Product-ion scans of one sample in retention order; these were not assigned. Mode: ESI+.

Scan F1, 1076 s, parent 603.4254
**VERY STRONG [> 60 %]** 265.226
**STRONG [25–60 %]** 341.218, 527.393, 529.490, 545.424
**MEDIUM [5–25 %]** 233.022, 247.223, 263.190, 319.209, 339.331, 393.273, 417.022, 436.164, 456.492, 493.486, 540.130, 562.179, 566.742, 577.504, 578.451, 581.347, 583.557, 584.108, 584.538, 589.133, 598.134, 599.517, 601.337

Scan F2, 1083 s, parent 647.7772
**VERY STRONG [> 60 %]** 441.236
**STRONG [25–60 %]** 385.182, 442.213, 591.337
**MEDIUM [5–25 %]** 235.040, 291.077, 329.148, 347.110, 367.081, 386.157, 403.032, 443.264, 479.167, 535.305, 592.284
**WEAK [≤ 5 %]** 236.012, 273.065, 311.180, 330.103, 423.183, 536.267, 593.195, 603.305, 604.147, 606.870, 609.876, 628.544, 629.244

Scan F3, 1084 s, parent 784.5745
**VERY STRONG [> 60 %]** 598.437, 599.496, 642.553, 643.417, 737.224, 763.217, 765.344, 766.545, 767.602
**STRONG [25–60 %]** 502.179, 548.106, 577.405, 603.501, 609.069, 679.413, 685.247, 721.383, 728.522, 736.514, 756.033, 761.460, 762.029, 763.988, 764.437, 769.491, 772.741, 778.918, 779.540

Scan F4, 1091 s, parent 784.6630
**VERY STRONG [> 60 %]** 502.347, 529.394, 577.604, 597.340, 725.738, 764.274, 765.349, 765.796, 767.066
**STRONG [25–60 %]** 387.368, 453.960, 504.310, 511.218, 575.523, 599.533, 611.370, 671.803, 685.347, 708.836, 719.322, 735.366, 737.515, 738.342, 744.428, 761.410, 763.594, 766.172, 767.556

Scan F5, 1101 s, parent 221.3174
**VERY STRONG [> 60 %]** 111.004, 122.122, 193.022
**STRONG [25–60 %]** 165.053, 175.078, 176.900, 178.051, 202.959
**MEDIUM [5–25 %]** 153.022, 160.958, 200.803, 214.834, 219.052
**WEAK [≤ 5 %]** 136.925, 149.145, 201.070, 201.892

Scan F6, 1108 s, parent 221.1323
**VERY STRONG [> 60 %]** 111.032, 122.107, 177.042, 204.939
**STRONG [25–60 %]** 173.024, 175.116, 203.922
**MEDIUM [5–25 %]** 131.960, 133.051, 137.021, 148.932, 149.088, 163.897, 164.928, 173.188, 177.867, 191.115, 195.928, 197.025, 202.004, 202.972, 204.070, 218.991
**WEAK [≤ 5 %]** 160.986, 193.017, 200.206, 201.036

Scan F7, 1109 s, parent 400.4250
**VERY STRONG [> 60 %]** 147.053
**STRONG [25–60 %]** 300.027
**MEDIUM [5–25 %]** 132.037, 148.044, 162.985, 164.097, 256.140, 281.241, 301.063, 310.047, 311.150, 329.956, 336.026, 345.116, 346.210, 353.964, 359.792, 371.053, 377.184, 377.740, 378.233, 378.434, 379.247, 381.077, 382.150, 396.338, 397.691, 398.434

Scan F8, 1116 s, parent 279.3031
**VERY STRONG [> 60 %]** 180.022, 182.062
**STRONG [25–60 %]** 121.052, 135.084, 139.139, 149.043, 153.022, 162.953, 198.929, 208.081, 236.803, 243.053, 251.837, 257.976, 259.125
**MEDIUM [5–25 %]** 109.084, 115.044, 123.020, 144.897, 161.022, 167.021, 181.054, 183.065, 190.011, 190.931, 201.074, 206.990, 261.114

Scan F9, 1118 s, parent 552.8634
**VERY STRONG [> 60 %]** 361.812
**STRONG [25–60 %]** 453.144, 455.155, 492.509
**MEDIUM [5–25 %]** 479.097, 489.727, 490.384, 491.023, 491.363, 491.727, 492.213, 492.967, 493.483, 495.463, 496.130, 500.182, 500.738, 510.120, 515.614, 522.281, 523.235, 523.476, 523.961, 528.701, 530.660, 532.780, 537.209, 543.211

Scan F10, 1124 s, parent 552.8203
**VERY STRONG [> 60 %]** 361.852
**STRONG [25–60 %]** 455.057, 493.574, 494.432
**MEDIUM [5–25 %]** 453.205, 454.143, 471.735, 474.429, 488.443, 488.912, 489.436, 491.070, 491.455, 493.111, 493.780, 495.092, 495.694, 496.514, 497.258, 497.833, 498.293, 502.719, 505.011, 514.065, 523.455, 523.981, 524.586, 525.617

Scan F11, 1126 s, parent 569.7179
**VERY STRONG [> 60 %]** 361.855
**MEDIUM [5–25 %]** 238.115, 362.848, 378.856, 469.023, 470.138, 471.171, 472.150, 510.075, 511.722, 513.163, 528.082, 543.454, 545.115, 547.120, 552.129
**WEAK [≤ 5 %]** 236.897, 334.082, 360.886, 447.085, 457.022, 470.983, 471.701, 513.576, 522.802, 525.397, 552.779, 559.307

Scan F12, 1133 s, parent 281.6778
**VERY STRONG [> 60 %]** 180.026, 265.182
**STRONG [25–60 %]** 247.194
**MEDIUM [5–25 %]** 114.085, 121.066, 123.114, 135.028, 137.155, 149.082, 151.159, 153.015, 155.066, 169.066, 179.178, 182.017, 191.179, 199.889, 208.105, 212.133, 219.140, 237.054, 238.047, 239.992, 245.208, 248.015, 252.968, 258.181, 263.233

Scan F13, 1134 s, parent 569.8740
**VERY STRONG [> 60 %]** 361.844
**MEDIUM [5–25 %]** 362.859, 407.077, 457.120, 458.035, 469.155, 470.142, 471.092, 472.235, 507.196, 507.709, 513.153, 514.013, 521.777, 523.946, 532.654, 542.690, 543.765, 544.497, 548.423, 552.201, 552.717, 563.210
**WEAK [≤ 5 %]** 522.831, 549.551, 549.709, 549.947, 554.648

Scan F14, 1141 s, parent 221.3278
**VERY STRONG [> 60 %]** 111.016, 122.057, 165.084
**STRONG [25–60 %]** 136.983, 203.053
**MEDIUM [5–25 %]** 135.989, 174.989, 192.895, 193.183, 199.833, 201.886, 204.834, 216.803
**WEAK [≤ 5 %]** 178.984, 219.042

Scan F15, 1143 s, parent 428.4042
**VERY STRONG [> 60 %]** 147.161, 409.229
**STRONG [25–60 %]** 206.866, 261.019, 269.088, 271.104, 327.194, 376.805, 395.022, 404.084, 412.272, 413.803, 426.347
**MEDIUM [5–25 %]** 144.931, 148.021, 175.091, 191.084, 233.022, 285.147, 292.241, 295.209, 309.962, 324.053, 373.054, 384.022, 392.182, 393.231, 406.053

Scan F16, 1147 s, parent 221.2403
**VERY STRONG [> 60 %]** 107.109, 121.099, 122.053, 136.966, 199.835
**STRONG [25–60 %]** 162.959, 191.067, 200.834, 218.791
**MEDIUM [5–25 %]** 119.146, 137.062, 193.211, 203.176, 203.892
**WEAK [≤ 5 %]** 151.073, 196.916

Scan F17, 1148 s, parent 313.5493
**VERY STRONG [> 60 %]** 137.033, 257.237
**STRONG [25–60 %]** 159.053, 165.048, 220.209, 239.178, 268.929, 283.803, 295.307, 295.866
**MEDIUM [5–25 %]** 103.074, 120.991, 124.136, 135.147, 151.084, 171.053, 177.116, 185.084, 191.084, 197.022, 201.053, 251.084, 266.963, 270.022, 275.177, 281.960, 295.116, 296.839

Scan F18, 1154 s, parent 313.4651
**VERY STRONG [> 60 %]** 137.130, 138.084, 256.148, 257.176
**STRONG [25–60 %]** 112.960, 133.084, 135.053, 172.085, 199.146, 201.178, 228.100, 258.309, 290.865, 296.303, 296.833, 307.084
**MEDIUM [5–25 %]** 122.964, 130.961, 151.178, 204.022, 221.271, 239.235, 251.177, 263.022, 266.085, 291.741, 294.178, 294.928

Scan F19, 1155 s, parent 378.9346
**VERY STRONG [> 60 %]** 253.141
**STRONG [25–60 %]** 157.061, 159.067, 171.134, 182.983, 295.185, 309.208
**MEDIUM [5–25 %]** 129.015, 145.068, 168.027, 171.871, 172.111, 185.079, 195.061, 199.057, 213.104, 225.022, 243.270, 244.971, 251.165, 258.990, 267.142, 293.176, 296.197, 323.251, 334.023, 361.241, 361.899

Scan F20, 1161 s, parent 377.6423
**VERY STRONG [> 60 %]** 159.056, 171.106, 249.048, 251.061, 253.091, 355.925
**STRONG [25–60 %]** 185.181, 195.080, 196.089, 197.113, 209.028, 237.069, 251.316, 279.994, 283.091, 295.072, 309.233, 323.117, 355.657, 356.786, 357.773
**MEDIUM [5–25 %]** 157.039, 205.178, 211.026, 257.182, 268.866, 307.241, 311.147

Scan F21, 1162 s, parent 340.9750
**VERY STRONG [> 60 %]** 295.051, 311.773, 321.178, 322.113
**STRONG [25–60 %]** 112.116, 122.990, 167.022, 224.147, 239.053, 247.022, 268.866, 277.241, 279.897, 294.027, 299.022, 312.711, 316.837
**MEDIUM [5–25 %]** 137.121, 178.147, 186.178, 201.084, 201.897, 259.803, 284.209, 293.834, 297.992, 318.709, 324.084

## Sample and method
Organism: Fungi
Instrument: amaZon X
Preparation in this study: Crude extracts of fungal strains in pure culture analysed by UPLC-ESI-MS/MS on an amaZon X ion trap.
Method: UPLC-ESI-MS/MS, amaZon X
Setting: root endosphere isolate
Material: crude extract of pure fungal culture
Dataset: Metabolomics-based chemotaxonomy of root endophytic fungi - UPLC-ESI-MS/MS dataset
